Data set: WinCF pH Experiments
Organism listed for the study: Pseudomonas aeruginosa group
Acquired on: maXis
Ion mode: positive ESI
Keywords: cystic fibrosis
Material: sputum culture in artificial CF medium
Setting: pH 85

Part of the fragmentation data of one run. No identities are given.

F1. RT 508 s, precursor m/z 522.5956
(104.1088 141)
(133.0837 122)
(165.1311 97)
(177.1089 106)
(184.0700 99)
(184.0943 111)
(239.2067 122)
(244.2598 102)
(256.2588 97)
(270.3078 102)
(314.2911 118)
(503.4692 92)
(520.4324 104)
(522.5966 1000)

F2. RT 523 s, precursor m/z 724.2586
(101.0746 51)
(124.9985 135)
(146.9765 71)
(184.0725 1000)
(185.0735 184)
(495.5653 43)
(543.4874 46)
(549.4807 54)
(666.4825 173)
(683.2304 445)
(684.2369 141)
(685.2316 252)
(686.2348 81)
(720.5803 57)

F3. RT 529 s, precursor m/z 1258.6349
(184.0707 282)
(621.3118 1000)
(622.3109 303)
(638.3311 151)
(639.3530 128)
(640.3251 115)
(643.2917 686)
(644.3123 224)
(748.6051 115)
(758.5894 146)
(760.5833 151)
(760.6677 119)
(782.5713 117)
(788.6071 128)

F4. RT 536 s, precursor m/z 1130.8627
(312.1696 138)
(505.4604 119)
(507.3683 233)
(508.5776 166)
(510.5594 1000)
(511.3875 113)
(511.5649 627)
(512.5729 130)
(643.2871 117)
(725.5638 123)
(786.6098 132)
(789.6233 111)
(808.5823 121)
(832.5597 168)

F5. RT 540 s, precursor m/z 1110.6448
(173.0818 50)
(184.0723 48)
(264.2758 44)
(323.1806 44)
(417.2511 59)
(456.1312 47)
(459.8748 49)
(472.3115 57)
(473.3190 221)
(488.3432 57)
(489.3350 45)
(494.5661 1000)
(495.2988 79)
(495.5690 220)

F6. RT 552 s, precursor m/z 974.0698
(118.0869 56)
(133.0855 62)
(184.0720 134)
(237.1779 69)
(264.2640 57)
(489.3791 69)
(494.5635 1000)
(495.5636 375)
(495.6566 64)
(496.5573 102)
(497.5723 76)
(510.5617 60)
(538.5895 68)
(799.3190 57)

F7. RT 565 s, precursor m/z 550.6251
(141.0698 97)
(234.8906 104)
(237.2147 104)
(270.2839 111)
(278.2472 106)
(283.3134 113)
(307.2605 113)
(334.2837 104)
(483.5388 100)
(492.5403 279)
(493.5573 163)
(510.5493 222)
(534.5731 104)
(550.6224 1000)

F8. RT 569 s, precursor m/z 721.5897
(95.0867 38)
(125.0014 58)
(184.0238 39)
(184.0716 1000)
(185.0759 73)
(240.1109 38)
(339.2965 40)
(577.5163 172)
(578.5229 102)
(579.5331 43)
(606.1949 37)
(666.4752 74)
(719.8001 46)
(721.5937 47)

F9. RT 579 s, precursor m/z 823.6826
(101.8537 94)
(123.1260 93)
(184.0790 1000)
(185.0834 184)
(186.0888 86)
(269.7339 98)
(280.1659 83)
(494.5855 84)
(495.5916 85)
(536.5964 89)
(538.6031 105)
(767.6121 114)
(781.6371 80)
(823.6775 110)

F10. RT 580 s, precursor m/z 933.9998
(184.0799 97)
(337.1280 97)
(346.1666 113)
(454.5130 224)
(455.5248 144)
(471.3460 101)
(482.5512 234)
(494.5852 1000)
(495.5898 467)
(496.5899 188)
(511.5887 138)
(633.6183 125)
(757.5494 99)
(757.6151 109)

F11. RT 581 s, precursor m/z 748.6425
(184.0791 1000)
(185.0806 107)
(186.0812 58)
(265.2640 60)
(341.3238 51)
(385.2784 58)
(411.0460 43)
(494.5855 78)
(510.5797 90)
(577.5435 43)
(605.5748 167)
(606.5777 125)
(607.5823 76)
(746.6940 42)

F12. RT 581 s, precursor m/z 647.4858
(132.0997 128)
(250.2459 145)
(252.2678 229)
(264.2669 1000)
(265.2708 191)
(273.1164 138)
(278.1724 147)
(282.2780 279)
(319.2199 128)
(391.2419 145)
(393.3751 136)
(452.5014 145)
(645.4746 149)
(647.4835 482)

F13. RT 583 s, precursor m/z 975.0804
(145.1181 69)
(282.2897 68)
(385.2889 62)
(494.5703 1000)
(495.2675 83)
(495.5724 633)
(496.5679 115)
(497.5434 68)
(511.5613 64)
(725.5570 89)
(761.4683 76)
(762.4943 64)
(811.3307 69)
(839.8939 66)

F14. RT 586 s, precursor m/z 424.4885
(125.1235 125)
(130.0880 138)
(136.1191 127)
(149.1346 143)
(184.0734 199)
(214.2073 130)
(226.2550 324)
(240.2662 145)
(254.2862 194)
(256.2790 130)
(313.1902 114)
(395.2586 123)
(422.4708 177)
(424.4880 1000)

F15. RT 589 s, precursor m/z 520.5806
(124.0846 76)
(221.2252 72)
(239.2344 70)
(249.1680 91)
(256.2575 76)
(282.3128 92)
(305.2544 71)
(377.2195 74)
(408.4467 73)
(482.5349 102)
(506.5634 126)
(517.5721 71)
(518.5563 71)
(520.5816 1000)

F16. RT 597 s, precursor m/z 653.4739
(66.8997 124)
(165.1185 132)
(184.0690 143)
(264.2660 1000)
(265.2725 217)
(266.2707 169)
(282.2794 349)
(283.2837 135)
(286.1456 134)
(317.2055 158)
(391.3351 124)
(482.5364 139)
(650.4906 158)
(653.4777 191)

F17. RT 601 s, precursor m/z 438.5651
(123.1298 1000)
(137.1466 792)
(149.0389 719)
(149.0583 829)
(169.8552 658)
(179.1295 658)
(203.1696 781)
(216.2670 731)
(286.3531 792)
(347.3315 719)
(357.3055 756)
(392.3705 829)
(427.0529 695)
(436.4480 988)

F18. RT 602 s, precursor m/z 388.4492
(99.0587 101)
(111.0908 112)
(149.0421 97)
(150.0940 106)
(162.1209 110)
(187.1215 108)
(231.1618 91)
(259.1902 102)
(266.1235 97)
(280.2047 112)
(307.2253 102)
(344.3776 93)
(376.1909 119)
(388.4505 1000)

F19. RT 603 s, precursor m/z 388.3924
(139.1131 114)
(149.0253 126)
(181.1212 108)
(186.1232 101)
(193.0835 88)
(196.0921 85)
(242.0535 94)
(303.2753 103)
(312.3322 83)
(329.2133 112)
(370.8521 86)
(373.3253 81)
(386.3498 90)
(388.3949 1000)

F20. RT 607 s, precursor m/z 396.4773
(111.1289 106)
(167.1669 105)
(172.1946 276)
(200.2273 208)
(212.1508 100)
(214.2471 162)
(256.3040 168)
(263.2686 100)
(280.3402 113)
(284.3359 124)
(285.3342 100)
(352.2779 105)
(394.4040 294)
(396.4773 1000)

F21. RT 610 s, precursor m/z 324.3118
(99.0375 170)
(101.0576 112)
(116.0688 246)
(119.1004 177)
(123.0993 125)
(169.1228 130)
(177.0363 125)
(212.0397 141)
(225.2066 148)
(239.1634 145)
(280.3336 132)
(282.1839 130)
(322.3505 300)
(324.3112 1000)

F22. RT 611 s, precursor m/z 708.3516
(147.0649 69)
(184.0943 554)
(185.0965 188)
(228.0041 67)
(286.3462 89)
(482.5861 88)
(667.3211 1000)
(668.3258 423)
(669.3176 510)
(670.3164 218)
(685.3405 80)
(686.3240 76)
(706.6027 67)
(708.3514 127)

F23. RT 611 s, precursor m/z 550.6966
(212.2635 62)
(254.3144 171)
(255.3163 70)
(256.2949 96)
(264.3093 81)
(268.3320 81)
(282.3466 188)
(283.3519 81)
(510.5064 71)
(510.6241 234)
(532.6092 112)
(534.6351 71)
(548.6551 142)
(550.6976 1000)

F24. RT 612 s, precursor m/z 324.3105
(99.0245 153)
(99.0412 206)
(161.0921 175)
(163.1330 291)
(175.1234 153)
(223.1316 138)
(238.9416 185)
(248.1804 169)
(270.1652 138)
(286.2149 132)
(286.3393 140)
(287.2652 124)
(297.1571 185)
(324.3123 1000)

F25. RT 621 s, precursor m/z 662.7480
(109.0830 167)
(211.2113 234)
(264.2694 407)
(282.2766 318)
(397.3498 177)
(510.5641 625)
(521.4497 186)
(530.4222 177)
(531.4172 167)
(538.5882 307)
(659.5273 232)
(660.5283 277)
(660.6396 186)
(662.7541 1000)

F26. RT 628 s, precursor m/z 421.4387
(121.1366 129)
(136.0759 155)
(136.1548 129)
(139.1169 155)
(163.1552 140)
(169.1205 146)
(208.1619 151)
(211.1448 120)
(275.3430 124)
(297.2174 124)
(336.1666 162)
(403.4324 188)
(404.4711 131)
(421.4395 1000)

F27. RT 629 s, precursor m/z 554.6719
(73.9558 467)
(95.1157 629)
(105.1082 444)
(118.1164 526)
(122.1387 459)
(123.1529 778)
(163.1146 467)
(254.0828 504)
(254.3177 511)
(330.7502 467)
(492.6873 926)
(493.6883 763)
(551.7803 1000)
(552.7227 867)

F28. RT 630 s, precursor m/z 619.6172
(109.1115 67)
(124.1070 84)
(264.3047 87)
(280.3000 126)
(292.2825 68)
(321.2792 75)
(333.1174 73)
(335.3008 75)
(342.3559 76)
(353.3378 68)
(521.2982 143)
(522.3013 89)
(617.6941 71)
(619.6182 1000)

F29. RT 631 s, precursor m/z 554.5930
(163.1657 106)
(252.3013 503)
(254.3183 275)
(264.3060 1000)
(265.3083 352)
(270.3193 139)
(282.3160 321)
(282.3520 219)
(461.5591 111)
(518.5655 159)
(520.5934 122)
(538.6021 119)
(551.6892 139)
(551.7277 135)

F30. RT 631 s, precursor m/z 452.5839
(113.1116 324)
(137.1562 380)
(141.1828 307)
(174.1732 313)
(177.1928 296)
(198.2443 324)
(226.2833 374)
(252.2385 313)
(258.3146 1000)
(268.3371 302)
(337.0979 458)
(352.7924 357)
(391.4189 385)
(414.0330 302)

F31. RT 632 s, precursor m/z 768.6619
(164.0266 186)
(184.0973 197)
(211.1874 141)
(330.3266 205)
(331.3267 148)
(341.3557 438)
(342.3479 162)
(625.6109 506)
(626.6107 379)
(627.6237 1000)
(628.6273 383)
(630.6396 170)
(766.6542 182)
(766.6930 180)

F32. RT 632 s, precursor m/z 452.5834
(121.1134 641)
(149.1578 618)
(161.1532 618)
(187.0648 629)
(188.0640 742)
(223.1626 618)
(226.2857 1000)
(231.2851 629)
(254.3220 719)
(283.3554 629)
(398.4591 719)
(405.2137 618)
(410.5036 618)
(415.4501 686)

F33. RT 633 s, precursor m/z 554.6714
(55.0368 454)
(97.0922 567)
(109.1318 652)
(135.1542 858)
(137.1266 461)
(179.1550 482)
(228.9542 518)
(242.9734 575)
(272.3354 915)
(507.5155 503)
(510.7039 560)
(519.6290 461)
(537.7368 503)
(551.7876 1000)

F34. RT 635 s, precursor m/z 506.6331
(125.1339 557)
(126.1277 580)
(193.2452 784)
(195.1985 591)
(225.2802 716)
(245.1031 659)
(252.0806 568)
(265.3212 602)
(369.3568 705)
(404.2373 648)
(447.4284 1000)
(448.4294 545)
(466.4791 580)
(492.6858 773)

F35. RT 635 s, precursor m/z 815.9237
(184.1247 1000)
(184.1500 88)
(185.1284 245)
(215.1729 68)
(265.3328 92)
(405.4094 72)
(465.4792 87)
(533.6625 71)
(616.7852 221)
(617.7759 154)
(635.7681 69)
(637.7975 72)
(675.8366 78)
(812.7256 71)

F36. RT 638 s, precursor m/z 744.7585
(164.0507 211)
(184.1239 458)
(265.3264 331)
(546.6773 171)
(547.6738 184)
(564.6919 184)
(601.6840 570)
(602.6779 314)
(602.6949 184)
(603.7003 519)
(604.7106 228)
(605.7174 1000)
(606.7125 335)
(743.0228 184)

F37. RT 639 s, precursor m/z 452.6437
(118.1180 635)
(151.1917 757)
(205.2569 757)
(223.1715 703)
(231.1689 784)
(263.3000 757)
(343.4066 648)
(361.4431 716)
(366.4496 959)
(373.4511 1000)
(407.7729 743)
(419.8773 919)
(424.0551 676)
(441.4954 703)

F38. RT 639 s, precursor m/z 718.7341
(110.1356 121)
(139.1280 132)
(184.1255 473)
(189.2195 123)
(225.2464 139)
(239.3038 307)
(306.3678 173)
(338.3877 142)
(575.6635 811)
(576.6611 381)
(577.6752 1000)
(578.6818 461)
(579.6879 135)
(716.9971 172)

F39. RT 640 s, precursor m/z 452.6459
(111.1188 849)
(123.1491 818)
(177.1377 818)
(187.0823 849)
(187.2346 803)
(200.2528 727)
(233.9865 712)
(245.1217 955)
(288.1667 758)
(315.2757 1000)
(402.1415 773)
(404.4412 955)
(425.3885 742)
(450.5115 849)

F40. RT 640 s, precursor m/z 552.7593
(111.1503 107)
(125.9581 108)
(282.3043 101)
(283.3429 105)
(311.3845 104)
(464.5488 103)
(492.6856 393)
(493.6967 181)
(494.6990 157)
(510.7069 166)
(512.7112 121)
(520.7271 150)
(532.6969 224)
(550.7819 1000)

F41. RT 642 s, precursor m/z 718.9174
(124.1064 160)
(137.1509 163)
(161.1172 200)
(182.1106 163)
(184.0973 702)
(267.3111 151)
(337.3207 180)
(444.3506 149)
(575.5871 719)
(576.5865 345)
(577.6009 650)
(578.6008 374)
(716.9077 167)
(718.9138 1000)

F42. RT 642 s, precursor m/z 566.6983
(147.1467 164)
(159.1399 141)
(250.2145 139)
(253.0684 187)
(254.3188 227)
(264.3048 177)
(282.3545 1000)
(284.3335 439)
(459.5349 152)
(496.4853 141)
(520.6494 202)
(564.5944 771)
(564.7017 229)
(566.6970 195)

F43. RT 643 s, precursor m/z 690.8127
(184.0813 199)
(280.2708 142)
(292.3047 187)
(364.2712 144)
(454.5154 226)
(509.6220 148)
(520.5942 169)
(549.5123 173)
(551.5408 148)
(619.5554 240)
(620.5601 326)
(630.6203 164)
(688.6473 171)
(690.8144 1000)

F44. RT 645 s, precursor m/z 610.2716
(139.1330 153)
(147.0867 167)
(149.0665 315)
(221.1134 371)
(239.1306 560)
(240.1282 165)
(285.0501 390)
(299.1049 431)
(355.1216 1000)
(356.1210 514)
(357.1179 164)
(415.1019 238)
(419.0538 176)
(520.6559 157)

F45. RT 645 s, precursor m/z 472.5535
(147.1354 112)
(166.1168 137)
(176.1782 129)
(206.1250 104)
(240.2974 104)
(252.2703 106)
(269.3381 110)
(287.2099 106)
(393.2542 112)
(415.2599 106)
(457.3027 137)
(470.3799 114)
(470.5117 118)
(472.5555 1000)

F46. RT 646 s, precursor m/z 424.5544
(109.1266 433)
(135.0339 460)
(200.2487 1000)
(201.2526 653)
(202.2591 427)
(204.1522 400)
(228.2898 880)
(232.2507 407)
(253.1329 400)
(255.1803 380)
(323.9253 447)
(350.2000 400)
(406.3756 420)
(411.7234 460)

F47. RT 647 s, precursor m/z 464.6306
(109.1287 712)
(123.1556 740)
(124.1173 699)
(135.1471 808)
(139.1797 945)
(165.1997 685)
(171.1940 712)
(182.1351 835)
(185.1930 794)
(236.1969 712)
(246.8151 1000)
(264.3149 932)
(298.2457 740)
(448.0718 685)

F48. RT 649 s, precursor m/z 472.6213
(135.0415 651)
(136.9612 723)
(148.1246 879)
(165.1679 747)
(177.1779 747)
(211.2371 1000)
(219.2698 686)
(245.1846 747)
(249.2860 783)
(265.2603 711)
(395.4804 831)
(427.4341 855)
(469.4349 916)
(469.6502 819)

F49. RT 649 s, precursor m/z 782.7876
(147.0201 326)
(184.1236 1000)
(310.0247 141)
(494.6676 512)
(495.6667 219)
(510.6505 139)
(510.7051 427)
(539.7501 162)
(597.6681 219)
(599.6774 183)
(721.6881 139)
(780.7897 208)
(781.0537 259)
(782.7900 400)

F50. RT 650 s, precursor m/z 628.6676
(133.1239 171)
(150.1128 171)
(153.1681 138)
(165.1602 140)
(467.5113 144)
(494.6653 176)
(495.6800 164)
(510.6992 473)
(521.7303 160)
(560.6578 1000)
(561.6663 416)
(562.6726 271)
(626.7192 149)
(626.8398 162)

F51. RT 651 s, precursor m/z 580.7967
(64.0934 441)
(109.1309 692)
(127.1504 441)
(433.4262 448)
(492.6912 1000)
(494.7081 706)
(520.7286 769)
(521.7380 441)
(534.7531 448)
(539.7559 644)
(560.7048 427)
(578.6320 427)
(578.8225 860)
(580.7922 427)

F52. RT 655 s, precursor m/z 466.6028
(98.9307 797)
(132.0322 655)
(137.1473 774)
(139.0302 655)
(178.1977 607)
(216.1658 762)
(230.2752 750)
(244.3021 738)
(335.0216 714)
(351.3015 631)
(410.3976 750)
(424.5112 1000)
(425.5199 643)
(463.9083 762)

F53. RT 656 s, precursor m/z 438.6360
(123.1496 1000)
(209.1773 848)
(238.2717 661)
(240.1874 712)
(245.0088 763)
(289.2202 661)
(289.3419 678)
(306.8602 881)
(378.3987 712)
(395.8755 813)
(405.3181 881)
(426.2798 661)
(434.8108 949)
(435.1549 644)

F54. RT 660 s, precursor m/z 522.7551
(95.1159 16)
(97.0980 11)
(122.1363 13)
(216.0537 12)
(275.2932 12)
(428.4834 11)
(482.6979 14)
(492.6804 11)
(492.7113 17)
(497.2318 13)
(506.7414 17)
(520.5566 14)
(520.7460 24)
(522.7556 1000)

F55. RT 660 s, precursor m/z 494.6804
(98.1016 45)
(123.1167 39)
(126.1641 45)
(207.1610 40)
(238.0419 43)
(287.8866 41)
(430.3868 44)
(464.2553 54)
(470.8412 40)
(478.6855 58)
(482.8188 39)
(492.5128 51)
(492.6987 60)
(494.6799 1000)

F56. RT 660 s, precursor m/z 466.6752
(109.1373 90)
(201.9123 78)
(202.9250 102)
(228.7572 71)
(229.1874 71)
(273.3405 85)
(310.1115 94)
(329.2731 97)
(331.3146 78)
(341.3117 57)
(406.8571 72)
(464.6604 133)
(464.7610 87)
(466.6750 1000)

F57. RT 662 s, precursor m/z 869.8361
(150.1108 132)
(165.1626 155)
(166.1495 39)
(204.1808 53)
(204.2146 36)
(205.1783 44)
(205.1962 58)
(206.1671 57)
(206.1954 57)
(207.1860 1000)
(208.1717 414)
(209.1673 323)
(209.2020 42)
(210.1755 77)

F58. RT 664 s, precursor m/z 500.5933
(124.1021 90)
(161.1567 75)
(230.2759 79)
(254.3184 129)
(264.3080 147)
(270.3355 79)
(271.2154 86)
(273.3423 85)
(288.3585 76)
(347.0491 73)
(356.2945 82)
(411.4305 79)
(483.4697 82)
(500.5909 1000)

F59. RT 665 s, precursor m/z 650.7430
(54.8953 77)
(124.1073 72)
(133.0832 70)
(252.3026 191)
(264.2739 123)
(264.3083 1000)
(265.3120 167)
(282.3190 217)
(292.3416 100)
(368.4417 87)
(370.3674 71)
(647.7076 105)
(647.7407 109)
(648.7316 100)

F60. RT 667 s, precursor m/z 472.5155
(124.1100 52)
(137.1029 47)
(137.1402 55)
(152.1247 50)
(221.0348 50)
(229.2490 47)
(238.2632 48)
(259.2974 49)
(271.2961 47)
(424.0291 48)
(429.3026 48)
(470.3578 50)
(470.4098 253)
(472.5161 1000)

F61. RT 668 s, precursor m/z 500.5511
(107.0895 128)
(135.1224 131)
(153.1355 120)
(196.0759 116)
(216.2116 128)
(254.2926 168)
(255.3000 219)
(269.3242 118)
(271.2961 112)
(479.5577 131)
(497.5782 644)
(498.5378 181)
(498.5807 295)
(500.5470 1000)

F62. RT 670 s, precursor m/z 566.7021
(254.3198 549)
(256.2999 281)
(262.2891 259)
(264.3000 293)
(268.3376 406)
(282.3540 1000)
(284.3326 739)
(285.3403 224)
(286.3442 345)
(292.3051 195)
(313.3461 204)
(520.6509 594)
(521.6567 313)
(566.7035 613)

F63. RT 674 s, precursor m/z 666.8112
(133.1217 520)
(211.2613 361)
(282.3512 951)
(283.2490 565)
(283.3318 288)
(466.6608 277)
(510.6946 1000)
(511.6955 688)
(616.7675 274)
(630.7827 358)
(650.8094 351)
(662.9149 323)
(663.9340 568)
(664.7435 284)

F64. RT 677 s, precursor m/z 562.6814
(123.1302 131)
(124.1210 246)
(124.1493 147)
(150.0721 135)
(182.1538 135)
(193.2079 131)
(195.1794 125)
(219.2412 184)
(293.1274 123)
(559.7137 156)
(560.6251 176)
(560.6650 242)
(560.7665 307)
(562.6848 1000)

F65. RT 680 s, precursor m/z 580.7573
(103.0601 446)
(231.8968 458)
(250.2943 434)
(256.3143 886)
(264.3205 578)
(284.3515 506)
(310.3739 566)
(492.6538 548)
(510.6678 440)
(520.6891 1000)
(521.6917 657)
(522.7109 488)
(538.6953 458)
(578.7789 681)

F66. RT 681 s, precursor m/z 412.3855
(63.9301 119)
(117.0715 109)
(137.1480 108)
(158.1637 129)
(162.1417 93)
(173.1827 93)
(214.2328 90)
(252.2855 105)
(257.2831 105)
(282.3341 96)
(410.3932 93)
(410.4668 163)
(410.4979 141)
(412.3834 1000)

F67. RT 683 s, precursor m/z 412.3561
(111.1124 65)
(117.0762 69)
(124.0844 79)
(125.0005 69)
(129.0713 77)
(132.1015 62)
(145.0978 77)
(158.1517 101)
(186.1901 83)
(189.0983 66)
(258.0946 71)
(266.1855 80)
(410.4378 196)
(412.3557 1000)

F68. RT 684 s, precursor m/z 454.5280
(198.2343 77)
(226.2658 155)
(227.2677 44)
(228.2856 36)
(230.2631 63)
(254.2989 161)
(255.3005 38)
(256.3150 38)
(258.2930 66)
(282.3358 35)
(436.5144 74)
(437.5211 65)
(452.5494 1000)
(454.5290 569)

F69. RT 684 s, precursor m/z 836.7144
(109.1217 197)
(148.0488 251)
(184.0835 539)
(227.2230 247)
(309.3485 207)
(503.5877 201)
(510.5959 421)
(511.5909 321)
(512.5906 308)
(538.6353 458)
(550.6259 338)
(721.6701 204)
(804.5717 261)
(836.7139 1000)

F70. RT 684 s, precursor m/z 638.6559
(250.2710 89)
(252.2862 110)
(264.2846 1000)
(264.3271 64)
(265.2875 276)
(268.3171 60)
(282.2955 213)
(283.2979 93)
(286.3277 49)
(482.5572 46)
(483.5637 47)
(588.6335 53)
(602.6295 58)
(635.7629 67)

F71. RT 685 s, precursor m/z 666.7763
(195.1669 67)
(252.3184 431)
(264.3217 1000)
(265.3220 317)
(282.3372 198)
(287.3589 65)
(384.4655 68)
(510.6638 169)
(511.6626 163)
(538.7033 63)
(630.7577 152)
(631.7566 63)
(632.7575 66)
(648.7678 123)

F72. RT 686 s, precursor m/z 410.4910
(158.1758 792)
(159.1696 109)
(186.2139 128)
(195.1231 111)
(224.8748 103)
(235.1157 128)
(256.2899 130)
(267.1317 109)
(285.2203 117)
(309.1641 109)
(333.3319 130)
(345.2839 142)
(408.4948 105)
(410.4911 1000)

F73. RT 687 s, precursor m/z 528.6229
(128.1694 84)
(161.1546 84)
(175.9711 78)
(254.3159 72)
(255.3219 99)
(264.3123 73)
(272.3346 71)
(282.3191 84)
(282.3467 78)
(525.6591 405)
(525.9214 73)
(526.6024 204)
(526.6502 375)
(528.6233 1000)

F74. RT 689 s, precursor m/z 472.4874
(139.1057 127)
(195.0990 110)
(228.1946 114)
(243.3007 135)
(277.0159 120)
(298.3183 118)
(340.3154 108)
(367.6805 133)
(383.1863 133)
(426.3513 127)
(435.1678 125)
(469.5399 250)
(470.5430 199)
(472.4839 1000)

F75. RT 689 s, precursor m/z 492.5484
(99.0841 128)
(137.0943 126)
(240.2631 204)
(242.2795 257)
(256.2588 181)
(268.2623 128)
(268.3209 141)
(270.3108 345)
(280.3142 137)
(282.3111 486)
(454.4813 128)
(478.5414 250)
(490.5363 246)
(492.5501 1000)

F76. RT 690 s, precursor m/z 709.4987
(160.0893 127)
(184.2102 123)
(327.2206 101)
(468.5649 104)
(482.5239 176)
(510.5610 318)
(511.5599 144)
(538.5986 115)
(641.5073 1000)
(642.5184 193)
(643.5159 111)
(705.8154 220)
(706.6215 153)
(707.6301 142)

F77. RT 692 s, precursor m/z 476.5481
(121.1153 183)
(124.0979 190)
(125.0875 177)
(139.0787 163)
(163.0562 180)
(213.1357 170)
(239.2777 163)
(252.2628 167)
(266.3246 154)
(294.3553 167)
(338.3210 199)
(416.9781 160)
(474.5539 180)
(476.5529 1000)

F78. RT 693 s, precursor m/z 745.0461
(184.1243 620)
(209.1566 201)
(263.3133 225)
(339.3838 222)
(466.6698 1000)
(467.6695 556)
(510.7094 204)
(538.7457 249)
(601.6907 222)
(602.7006 301)
(603.7042 398)
(688.8193 356)
(742.8636 210)
(745.0433 447)

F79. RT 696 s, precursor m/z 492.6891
(109.1348 75)
(141.1148 78)
(151.1007 72)
(165.1778 74)
(191.8577 99)
(233.2118 68)
(281.2165 72)
(349.8560 68)
(446.4531 69)
(478.6938 68)
(489.6541 82)
(490.6709 161)
(490.7605 118)
(492.6874 1000)

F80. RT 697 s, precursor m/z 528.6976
(124.1197 80)
(132.1368 93)
(133.1259 80)
(136.1177 102)
(154.9990 86)
(156.1297 89)
(159.0071 93)
(249.0031 83)
(282.0239 98)
(508.7092 93)
(525.7331 777)
(526.6808 315)
(526.7299 210)
(528.7005 1000)

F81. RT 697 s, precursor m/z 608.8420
(144.1230 389)
(167.0765 276)
(281.3165 249)
(311.3477 537)
(337.3689 377)
(339.3824 257)
(465.8956 257)
(492.6824 428)
(520.7317 771)
(521.7244 354)
(590.7822 1000)
(592.8230 280)
(606.8524 475)
(608.8405 335)

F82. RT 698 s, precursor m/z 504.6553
(120.1143 76)
(124.1186 85)
(155.1568 73)
(193.0677 73)
(219.2361 71)
(233.2868 72)
(252.2913 75)
(281.3288 88)
(306.3813 72)
(307.2880 87)
(501.6614 307)
(502.5649 119)
(502.6630 392)
(504.6545 1000)

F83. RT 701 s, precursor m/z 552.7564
(283.3407 262)
(311.3785 480)
(312.3826 236)
(464.6501 622)
(492.6852 714)
(493.6893 447)
(510.7057 345)
(511.7076 232)
(534.7090 764)
(535.7106 409)
(550.6998 203)
(550.7393 522)
(550.7751 1000)
(552.7575 868)

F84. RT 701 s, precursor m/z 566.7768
(105.1032 503)
(124.1231 437)
(149.0633 424)
(170.9676 450)
(275.3408 457)
(282.3541 914)
(303.3507 430)
(483.3065 490)
(506.7132 483)
(520.7192 1000)
(521.7253 609)
(564.7498 821)
(564.7940 808)
(566.7765 801)

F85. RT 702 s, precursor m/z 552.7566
(277.1320 276)
(311.3771 933)
(492.6871 734)
(493.6804 933)
(508.6801 259)
(510.6988 640)
(511.7116 461)
(532.6873 327)
(534.7072 778)
(535.7081 529)
(550.7429 788)
(550.7537 623)
(550.7716 1000)
(552.7609 832)

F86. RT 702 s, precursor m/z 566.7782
(179.2198 298)
(182.2184 303)
(262.2906 319)
(480.6577 420)
(510.7007 755)
(520.7215 1000)
(521.7286 590)
(545.5555 298)
(550.7268 319)
(563.7971 309)
(564.6708 346)
(564.7574 755)
(564.8045 627)
(566.7734 580)

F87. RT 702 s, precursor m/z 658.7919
(124.1239 219)
(153.1569 165)
(183.2316 183)
(192.1731 192)
(217.2002 156)
(267.1978 165)
(267.2433 174)
(337.3537 237)
(375.2812 165)
(421.3972 159)
(466.6578 192)
(615.6808 222)
(655.8947 180)
(658.7889 1000)

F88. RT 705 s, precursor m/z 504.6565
(124.1217 113)
(125.1391 111)
(163.1917 113)
(181.2024 111)
(206.2058 109)
(303.3065 111)
(325.2969 125)
(365.3353 121)
(375.3053 123)
(457.4689 141)
(490.6664 111)
(501.6659 522)
(502.6701 344)
(504.6594 1000)

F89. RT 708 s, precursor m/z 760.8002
(121.0013 49)
(177.1012 47)
(184.1241 1000)
(185.1280 103)
(310.3469 45)
(466.6704 107)
(468.8494 51)
(480.6832 61)
(482.6643 57)
(484.6674 61)
(510.6992 64)
(614.7643 45)
(690.8204 45)
(758.7800 82)

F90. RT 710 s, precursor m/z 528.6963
(82.1063 85)
(121.0987 71)
(130.1304 71)
(205.1912 64)
(267.1299 89)
(447.2449 72)
(463.9596 79)
(466.6571 107)
(466.6872 99)
(507.7124 89)
(523.9176 72)
(525.7266 659)
(526.7269 267)
(528.6978 1000)

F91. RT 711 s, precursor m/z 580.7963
(111.1497 582)
(239.3006 510)
(282.3529 458)
(492.6918 660)
(493.6992 608)
(494.7054 667)
(510.7074 784)
(520.7252 1000)
(538.7369 608)
(577.7087 601)
(578.7495 484)
(578.7811 444)
(578.8196 529)
(580.7977 634)
